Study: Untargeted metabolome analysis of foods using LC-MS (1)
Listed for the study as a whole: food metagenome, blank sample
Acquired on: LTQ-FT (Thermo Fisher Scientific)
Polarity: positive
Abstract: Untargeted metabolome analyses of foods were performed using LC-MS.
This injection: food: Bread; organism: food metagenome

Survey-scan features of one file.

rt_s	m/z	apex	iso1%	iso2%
2190	650.746	5.2e4	-	-
2190	562.068	1.8e4	-	-
2190	846.069	1.5e4	-	-
2190	615.781	1.5e4	-	-
2195	732.662	1.0e5	-	-
2195	922.191	1.0e5	-	-
2195	773.168	9.5e4	-	-
2195	461.599	8.3e4	-	-
2195	619.142	6.9e4	-	-
2195	773.427	6.4e4	-	-
2195	586.733	5.5e4	-	-
2195	699.318	4.9e4	-	-
2195	614.736	3.2e4	-	-
2195	920.747	2.6e4	-	-
2195	795.415	1.8e4	-	-
2195	610.569	1.7e4	-	-
2200	723.395	6.5e4	39	-
2200	461.766	6.3e4	-	-
2200	1084.579	2.6e4	-	-
2200	709.570	2.6e4	-	-
2200	673.221	2.4e4	-	-
2200	777.406	2.0e4	-	-
2205	1149.608	8.7e4	-	-
2205	767.407	7.4e4	-	-
2205	557.266	2.5e4	-	-
2210	706.306	4.6e4	-	-
2210	820.565	4.6e4	93	-
2216	669.318	6.2e4	-	-
2216	821.069	3.9e4	-	-
2216	703.920	2.5e4	-	-
2216	820.224	1.7e4	-	-
2221	990.682	7.0e4	-	-
2221	727.363	2.1e4	-	-
2221	520.461	1.6e4	-	-
2226	703.630	2.4e4	-	-
2226	198.185	1.5e4	-	-
2234	747.085	2.9e4	-	-
2239	779.940	7.4e4	-	-
2244	1124.105	5.0e4	-	-
2244	560.319	4.7e4	-	-
2244	503.307	4.0e4	-	-
2244	520.335	2.5e4	-	-
2249	500.450	8.8e4	-	-
2249	613.870	7.3e4	-	-
2249	583.775	7.2e4	-	-
2249	750.203	7.2e4	-	-
2249	500.162	6.7e4	-	-
2249	561.192	6.2e4	-	-
2249	962.233	6.1e4	-	-
2249	612.644	5.5e4	-	-
2249	583.858	5.4e4	-	-
2249	1127.627	5.3e4	-	-
2249	498.588	5.2e4	-	-
2249	500.519	5.1e4	-	-
2249	333.641	4.8e4	-	-
2249	1122.367	4.6e4	-	-
2249	500.096	4.2e4	72	-
2249	520.714	4.0e4	-	-
2249	563.836	3.9e4	-	-
2249	333.452	3.8e4	-	-
2249	333.738	3.3e4	-	-
2249	562.071	2.6e4	-	-
2249	249.205	2.6e4	-	-
2253	959.668	6.3e4	-	-
2253	967.414	5.6e4	-	-
2253	675.749	4.2e4	-	-
2253	674.481	3.6e4	-	-
2253	563.831	3.4e4	-	-
2253	560.755	3.4e4	-	-
2253	333.689	2.8e4	-	-
2258	498.234	6.3e4	-	-
2258	517.715	5.1e4	-	-
2283	656.358	7.6e4	-	-
2283	763.720	2.6e4	-	-
2288	874.469	9.9e4	-	-
2294	736.071	6.8e4	-	-
2294	690.349	6.2e4	-	-
2294	1125.857	2.0e4	-	-
2304	984.684	1.0e5	127	-
2304	899.462	4.1e4	-	-
2309	558.206	3.4e4	-	-
2314	837.952	8.7e4	-	-
2314	310.165	4.9e4	-	-
2314	837.198	4.5e4	-	-
2314	964.824	4.2e4	-	-
2314	691.009	2.7e4	-	-
2314	563.157	2.5e4	-	-
2320	838.442	3.4e4	-	-
2325	679.339	8.4e4	-	-
2325	721.358	7.4e4	-	-
2325	633.856	6.4e4	-	-
2325	754.411	1.6e4	-	-
2330	805.430	5.0e4	-	-
2330	760.628	2.7e4	-	-
2330	674.036	2.6e4	143	-
2330	797.434	2.2e4	-	-
2330	520.463	2.2e4	-	-
2335	688.742	1.1e5	-	-
2335	688.540	1.0e5	-	-
2335	860.671	6.2e4	-	-
2335	683.875	5.7e4	-	-
2335	1092.554	4.6e4	-	-
2335	748.361	2.9e4	-	-
2335	547.302	2.5e4	-	-
2340	820.903	9.6e4	-	-
2345	684.124	7.0e4	58	-
2345	724.390	7.0e4	-	-
2345	1124.106	2.9e4	-	-
2350	684.376	7.1e4	-	-
2350	803.947	6.3e4	-	-
2350	747.085	3.8e4	-	-
2350	481.131	2.6e4	-	-
2355	730.009	7.6e4	-	-
2355	635.685	2.8e4	-	-
2365	417.213	8.4e4	-	-
2365	616.290	5.5e4	-	-
2365	613.843	4.7e4	-	-
2371	818.772	7.9e4	151	-
2371	796.638	4.7e4	-	-
2371	750.197	3.2e4	-	-
2374	659.332	7.4e4	-	-
2379	908.829	8.0e4	167	-
2379	598.824	5.0e4	-	-
2379	789.228	3.5e4	-	-
2379	519.208	3.3e4	-	-
2386	987.872	9.6e4	139	-
2386	741.408	2.9e4	-	-
2386	846.064	2.3e4	-	-
2386	613.691	1.8e4	-	-
2391	713.365	6.8e4	-	-
2391	715.205	6.5e4	-	-
2391	866.438	6.4e4	-	-
2391	582.931	4.4e4	-	-
2391	713.029	3.1e4	-	-
2395	449.131	1.1e4	-	-
2399	752.699	3.4e4	92	-
2405	913.163	8.2e4	-	-
2405	516.970	2.9e4	-	-
2405	723.360	1.9e4	-	-
2405	869.470	1.7e4	-	-
2410	1026.888	3.4e4	-	-
2410	940.492	3.3e4	-	-
2415	1127.630	2.5e4	-	-
2421	613.841	4.6e4	-	-
2421	391.284	4.3e4	-	-
2421	847.057	2.0e4	-	-
2426	571.569	6.5e4	-	-
2431	874.473	6.2e4	-	-
2431	614.737	4.0e4	-	-
2436	675.750	2.3e4	-	-
2441	559.451	1.8e4	-	-
2445	789.210	3.4e4	-	-
2445	845.076	2.6e4	-	-
2450	678.012	8.1e4	130	-
2450	613.821	5.0e4	-	-
2450	561.193	3.2e4	-	-
2450	518.835	2.2e4	-	-
2455	702.027	6.4e4	-	-
2455	483.072	2.3e4	-	-
2460	857.624	7.6e4	158	-
2460	484.244	6.9e4	-	-
2460	519.211	3.3e4	-	-
2465	858.128	8.2e4	-	-
2465	623.993	7.2e4	150	-
2465	610.566	2.4e4	-	-
2470	885.461	8.7e4	-	-
2470	633.850	4.5e4	-	-
2476	562.950	3.9e4	-	-
2476	1120.608	3.3e4	-	-
2487	677.020	3.5e4	-	-
2487	839.157	2.3e4	-	-
2487	888.466	2.2e4	-	-
2492	674.480	2.3e4	-	-
2497	643.359	4.0e4	-	-
2497	902.494	2.8e4	-	-
2502	412.209	6.0e4	-	-
2502	563.830	2.5e4	-	-
2510	1124.102	3.3e4	-	-
2514	812.424	4.9e4	-	-
2514	936.497	2.3e4	-	-
2520	630.302	1.0e5	41	-
2520	677.011	2.9e4	-	-
2530	967.409	4.1e4	-	-
2535	563.826	2.9e4	-	-
2535	931.467	1.9e4	-	-
2535	613.689	1.7e4	-	-
2540	573.299	8.6e4	77	-
2540	962.245	6.1e4	-	-
2540	660.313	4.8e4	-	-
2540	673.219	3.6e4	-	-
2540	675.746	2.4e4	-	-
2545	481.134	2.4e4	-	-
2550	468.249	9.3e4	-	-
2555	761.394	2.2e4	-	-
2555	674.476	2.2e4	-	-
2570	498.261	9.8e4	-	-
2570	516.972	3.4e4	-	-
2575	1124.111	4.0e4	-	-
2579	1122.357	3.5e4	-	-
2587	612.644	4.3e4	-	-
